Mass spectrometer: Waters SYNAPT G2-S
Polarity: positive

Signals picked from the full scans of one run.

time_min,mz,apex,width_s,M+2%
18.89,185.164,3.8e2,40,-
18.89,311.117,3.7e2,29,-
18.97,388.395,1.0e3,37,-
18.97,399.250,1.0e3,220,-
18.97,407.335,7.2e2,232,-
18.97,170.166,6.3e2,118,-
18.97,173.079,5.4e2,62,-
18.97,374.338,5.0e2,62,-
18.97,754.242,4.7e2,49,-
18.97,829.664,4.4e2,33,-
18.97,672.523,4.0e2,29,-
18.97,184.170,3.2e2,54,-
19.03,283.175,1.3e3,200,-
19.03,369.383,1.1e3,249,-
19.03,705.141,7.2e2,29,-
19.03,268.978,7.0e2,81,-
19.03,297.215,6.2e2,98,-
19.03,680.482,5.1e2,37,-
19.03,213.240,4.3e2,36,-
19.03,665.460,4.2e2,49,-
19.11,371.227,1.3e3,187,-
19.11,787.599,6.9e2,81,-
19.11,843.679,6.3e2,52,-
19.11,264.196,6.1e2,32,-
19.11,794.710,5.3e2,29,-
19.11,846.752,4.4e2,32,-
19.11,732.544,4.0e2,52,-
19.11,125.060,3.4e2,20,-
19.11,402.407,2.7e2,25,-
19.17,706.121,7.1e2,40,-
19.17,248.059,4.9e2,54,-
19.17,225.160,4.9e2,20,-
19.17,690.188,4.7e2,69,-
19.17,783.726,4.4e2,40,-
19.17,381.249,4.1e2,74,-
19.17,740.461,3.6e2,194,-
19.17,345.989,3.0e2,29,-
19.23,468.386,7.7e2,126,-
19.23,237.159,6.3e2,65,-
19.23,540.448,6.1e2,74,-
